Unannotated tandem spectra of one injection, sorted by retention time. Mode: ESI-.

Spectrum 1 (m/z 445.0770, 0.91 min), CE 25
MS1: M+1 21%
ProductMz I(rel)
89.0237 12
93.0338 47
104.9530 26
112.9845 12
142.8930 8
157.0114 40
167.2142 9
224.0670 8
240.9290 16
259.0770 21
271.0767 31
287.0721 58
288.0801 64
370.2543 10
387.1968 9
445.0759 100

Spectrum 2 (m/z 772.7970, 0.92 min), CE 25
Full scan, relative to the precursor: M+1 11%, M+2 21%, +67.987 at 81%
ProductMz I(rel)
112.9849 97
180.9729 38
198.0750 5
248.9613 100
301.9453 10
316.9490 48
359.8150 5
384.9374 9

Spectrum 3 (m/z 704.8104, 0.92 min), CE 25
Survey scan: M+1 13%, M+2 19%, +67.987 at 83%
ProductMz I(rel)
112.9849 100
114.0944 3
162.0012 3
180.9728 37
203.1697 3
216.9096 4
248.9613 87
264.9351 5
316.9479 28
332.9222 6
336.7843 4
384.9359 5
546.0066 4

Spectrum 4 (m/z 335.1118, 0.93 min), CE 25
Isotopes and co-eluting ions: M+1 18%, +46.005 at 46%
ProductMz I(rel)
112.9850 100
114.9893 9
158.0277 5
163.0870 6
180.9735 7
196.0439 32
207.0773 7
211.0908 11
216.7942 10
233.8925 6
259.0934 9
264.3081 6
274.8835 14
303.0861 18
314.1188 5
316.9287 6
335.1079 8

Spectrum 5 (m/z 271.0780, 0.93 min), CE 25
ProductMz I(rel)
102.9560 13
112.9847 3
116.0493 3
118.0502 4
126.9044 4
149.1484 2
154.0978 2
159.0924 3
186.9282 4
203.0510 4
203.0828 84
225.0648 26
271.0771 100

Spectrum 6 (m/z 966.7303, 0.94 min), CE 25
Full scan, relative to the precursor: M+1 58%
ProductMz I(rel)
93.1070 15
102.9560 25
112.9848 100
126.0960 15
160.9831 15
180.9729 18
234.1239 17
238.9333 27
248.9623 35
306.9213 24
385.4017 18
398.1283 15
943.7059 20

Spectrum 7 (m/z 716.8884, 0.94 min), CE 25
ProductMz I(rel)
102.9561 70
112.9850 100
186.0404 38
248.9601 34
704.9906 32

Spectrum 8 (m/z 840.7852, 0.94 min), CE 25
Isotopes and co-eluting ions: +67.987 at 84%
ProductMz I(rel)
96.0594 10
112.9850 100
180.9732 31
248.9611 95
316.9482 60
342.2844 11

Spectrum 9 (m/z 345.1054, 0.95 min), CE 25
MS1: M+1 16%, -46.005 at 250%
ProductMz I(rel)
102.9561 8
125.1473 7
175.8711 5
196.9944 16
213.9294 12
213.9521 12
239.0417 100
257.0522 14
299.0994 99
299.2122 6
301.9475 11
311.1617 8

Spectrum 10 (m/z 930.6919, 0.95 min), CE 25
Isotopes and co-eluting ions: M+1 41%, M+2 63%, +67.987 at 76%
ProductMz I(rel)
75.9320 24
91.9804 24
102.9561 64
112.9852 100
127.8711 26
139.8276 28
180.9729 46
214.2510 70
238.9333 32
248.9603 51
306.9192 28
332.0462 37
419.3722 28

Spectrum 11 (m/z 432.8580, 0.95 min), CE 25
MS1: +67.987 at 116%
ProductMz I(rel)
86.7521 5
112.9849 100
141.7197 4
180.9727 14
311.7786 5

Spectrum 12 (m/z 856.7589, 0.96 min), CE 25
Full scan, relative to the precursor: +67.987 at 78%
ProductMz I(rel)
93.1298 19
112.9848 100
180.9733 32
213.8444 57
239.9485 19
248.9610 76
282.2836 18
301.9061 35
316.9483 62
439.2850 22

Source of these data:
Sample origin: Homo sapiens
MS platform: ABI Sciex 6600 TripleTOF
Material: Cultured cells
Genotype: circLARP2 knockout
Strain: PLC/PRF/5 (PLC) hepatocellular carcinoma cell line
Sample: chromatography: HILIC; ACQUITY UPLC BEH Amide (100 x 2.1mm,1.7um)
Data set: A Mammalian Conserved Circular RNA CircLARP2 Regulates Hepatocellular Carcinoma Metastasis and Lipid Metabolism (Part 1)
